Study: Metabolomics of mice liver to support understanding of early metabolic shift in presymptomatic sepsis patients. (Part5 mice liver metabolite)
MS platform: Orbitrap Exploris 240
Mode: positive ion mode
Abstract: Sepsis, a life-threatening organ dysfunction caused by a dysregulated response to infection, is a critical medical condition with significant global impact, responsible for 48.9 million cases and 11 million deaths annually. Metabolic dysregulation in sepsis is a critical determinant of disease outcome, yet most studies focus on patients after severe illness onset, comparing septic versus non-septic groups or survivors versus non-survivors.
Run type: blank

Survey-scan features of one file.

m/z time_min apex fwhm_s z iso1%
190.086 6.75 2.9e4 11 - -
237.110 6.75 2.8e4 8 - -
156.138 6.75 2.5e4 13 - -
460.275 6.76 2.6e5 3 - -
175.133 6.76 4.3e4 9 - -
430.265 6.76 3.7e4 5 - -
386.780 6.76 3.1e4 78 - -
187.144 6.76 2.1e4 3 - -
233.102 6.77 3.8e5 5 1 14
293.123 6.77 2.2e5 5 - -
550.343 6.77 1.1e5 3 - -
221.115 6.77 3.7e4 5 - -
177.993 6.77 2.8e4 7 - -
272.186 6.77 2.7e4 10 - -
311.686 6.79 1.1e5 3 - -
402.270 6.79 1.0e5 3 - -
622.365 6.79 9.5e4 3 - -
173.081 6.79 9.1e4 3 - -
324.166 6.79 8.6e4 5 - -
267.084 6.79 8.5e4 3 - -
227.091 6.79 6.2e4 6 - -
201.160 6.79 6.1e4 3 - -
105.070 6.79 5.3e4 4 - -
91.054 6.79 5.2e4 7 - -
213.149 6.79 3.7e4 10 - -
216.123 6.79 3.3e4 5 - -
199.133 6.79 2.9e4 6 - -
132.066 6.79 2.6e4 10 - -
269.211 6.79 2.2e4 9 - -
215.125 6.80 2.6e5 6 - -
117.091 6.80 2.1e5 10 - -
400.218 6.80 1.3e5 3 - -
139.123 6.80 8.5e4 3 - -
94.065 6.80 2.7e4 11 - -
188.093 6.81 2.4e5 3 - -
88.021 6.81 2.0e5 3 - -
328.233 6.81 1.6e5 4 - -
311.206 6.81 1.4e5 6 - -
297.217 6.81 1.1e5 3 - -
111.055 6.81 4.4e4 146 - -
150.112 6.81 4.1e4 51 - -
181.086 6.81 3.4e4 12 - -
145.086 6.81 2.7e4 5 - -
99.055 6.81 2.7e4 9 - -
138.128 6.81 2.3e4 10 - -
131.052 6.82 1.3e5 3 - -
127.075 6.82 1.0e5 41 - -
594.370 6.82 9.9e4 3 - -
283.152 6.82 6.1e4 9 - -
192.102 6.82 4.3e4 10 - -
106.086 6.82 3.9e4 67 - -
75.100 6.82 3.3e4 49 - -
304.696 6.83 2.3e5 3 2 45
296.183 6.83 2.3e5 3 - -
504.302 6.83 1.9e5 3 - -
350.217 6.83 1.7e5 3 - -
342.212 6.83 1.0e5 3 - -
313.210 6.83 6.7e4 3 - -
143.070 6.83 5.6e4 22 - -
285.132 6.83 3.2e4 9 - -
376.820 6.83 2.9e4 59 - -
241.143 6.83 2.8e4 3 - -
215.070 6.83 2.6e4 17 - -
153.091 6.84 2.9e5 5 - -
202.144 6.84 2.3e5 4 - -
125.096 6.84 2.3e5 19 - -
152.107 6.84 2.2e5 3 - -
142.123 6.84 1.7e5 3 - -
135.080 6.84 1.6e5 3 - -
203.128 6.84 1.1e5 3 - -
231.123 6.84 9.8e4 2 - -
182.118 6.84 8.7e4 3 - -
97.101 6.84 7.4e4 15 - -
124.112 6.84 6.3e4 3 - -
113.071 6.84 4.9e4 77 - -
237.110 6.84 4.1e4 6 - -
274.165 6.84 3.7e4 5 - -
365.106 6.84 3.2e4 56 - -
512.796 6.84 3.1e4 10 - -
232.154 6.85 3.1e5 3 - -
211.133 6.85 2.1e5 10 - -
214.144 6.85 2.0e5 3 - -
154.123 6.85 1.2e5 6 - -
446.296 6.85 9.9e4 3 - -
254.138 6.85 6.1e4 4 - -
406.141 6.85 5.2e4 3 - -
246.170 6.85 4.3e4 5 - -
129.048 6.85 3.0e4 71 - -
187.133 6.87 1.4e5 4 - -
210.089 6.87 1.3e5 4 - -
242.115 6.87 7.7e4 5 - -
193.083 6.87 5.6e4 5 - -
229.107 6.87 4.8e4 5 - -
168.102 6.87 4.2e4 43 - -
485.811 6.87 4.2e4 12 - -
472.781 6.87 2.8e4 38 - -
326.709 6.88 4.4e5 3 2 28
109.101 6.88 3.7e5 6 - -
335.223 6.88 2.6e5 3 - -
548.328 6.88 1.8e5 3 - -
318.196 6.88 1.4e5 3 - -
364.225 6.88 1.4e5 3 - -
255.120 6.88 9.4e4 6 - -
287.148 6.88 8.1e4 39 - -
67.054 6.88 6.2e4 9 - -
111.044 6.88 6.1e4 12 - -
212.165 6.88 5.2e4 10 - -
83.049 6.88 4.5e4 18 - -
130.123 6.88 4.1e4 30 - -
372.259 6.89 1.8e5 4 - -
258.134 6.89 1.3e5 3 - -
203.053 6.89 4.8e4 48 - -
140.107 6.90 4.3e5 3 - -
283.105 6.90 2.8e5 3 - -
112.112 6.90 1.5e5 3 - -
237.170 6.90 1.1e5 10 - -
230.183 6.90 5.8e4 342 - -
127.112 6.90 5.3e4 9 - -
163.039 6.90 5.0e4 20 - -
157.122 6.90 3.7e4 17 - -
532.710 6.90 3.5e4 30 - -
80.948 6.90 3.3e4 26 - -
348.723 6.91 4.2e5 3 - -
386.238 6.91 1.6e5 3 - -
378.813 6.91 5.8e4 59 - -
228.232 6.91 5.1e4 119 - -
257.137 6.91 4.4e4 7 - -
141.000 6.91 4.1e4 250 - -
198.112 6.91 3.9e4 21 - -
431.777 6.91 3.7e4 85 - -
294.866 6.91 3.4e4 26 - -
173.081 6.92 1.7e5 3 - -
592.354 6.92 1.5e5 3 - -
234.134 6.92 1.4e5 3 - -
836.206 6.92 1.2e5 3 - -
882.606 6.92 8.8e4 5 - -
239.089 6.92 7.4e4 11 - -
131.961 6.92 7.2e4 137 - -
162.112 6.92 5.4e4 8 - -
882.496 6.92 5.4e4 6 - -
166.086 6.92 5.1e4 50 - -
262.165 6.92 4.3e4 10 - -
371.168 6.92 4.0e4 3 - -
332.860 6.92 3.6e4 59 - -
299.149 6.93 6.3e4 5 - -
339.141 6.93 5.9e4 3 - -
260.149 6.93 3.2e4 34 - -
298.163 6.94 2.6e5 3 - -
258.170 6.94 1.4e5 3 - -
416.285 6.94 1.3e5 3 - -
243.122 6.94 6.5e4 15 - -
934.464 6.94 6.4e4 5 - -
136.076 6.94 5.2e4 4 - -
129.048 6.94 3.8e4 5 - -
227.175 6.96 4.4e5 3 - -
370.736 6.96 3.4e5 3 2 42
272.197 6.96 3.0e5 3 - -
740.465 6.96 2.7e5 3 - -
199.180 6.96 2.5e5 13 - -
201.112 6.96 9.1e4 7 - -
216.099 6.96 8.1e4 7 - -
177.112 6.96 8.0e4 5 - -
210.149 6.96 6.6e4 3 - -
280.152 6.96 5.6e4 3 - -
198.149 6.96 5.0e4 10 - -
364.834 6.96 4.0e4 34 - -
453.344 6.97 4.2e5 3 1 27
933.406 6.97 3.9e5 5 1 17
115.075 6.97 2.9e5 4 - -
182.190 6.97 2.4e5 3 - -
933.760 6.97 1.1e5 4 1 70
933.818 6.97 1.0e5 5 - -
199.096 6.97 9.9e4 6 - -
936.523 6.97 8.3e4 3 - -
248.126 6.97 5.7e4 3 - -
180.102 6.97 5.6e4 17 - -
331.889 6.97 4.1e4 26 - -
192.972 6.97 3.5e4 5 - -
933.348 6.98 4.3e5 3 1 16
933.288 6.98 2.8e5 3 - -
933.466 6.98 2.7e5 3 - -
392.749 6.98 2.2e5 3 2 43
933.584 6.98 2.0e5 3 1 52
933.525 6.98 1.9e5 4 1 47
933.171 6.98 1.9e5 3 - -
784.491 6.98 1.8e5 3 - -
933.230 6.98 1.8e5 3 - -
281.196 6.98 1.4e5 7 - -
933.644 6.98 1.3e5 4 - -
151.075 6.98 8.7e4 7 - -
936.401 6.98 8.3e4 5 - -
260.186 6.98 5.8e4 5 - -
242.175 6.98 5.1e4 6 - -
934.934 6.98 4.3e4 5 - -
936.576 6.99 1.0e5 3 - -
934.700 6.99 8.9e4 7 - -
881.661 6.99 7.1e4 4 - -
267.121 6.99 4.9e4 11 - -
426.212 7.00 2.6e5 3 - -
242.223 7.00 2.3e5 3 - -
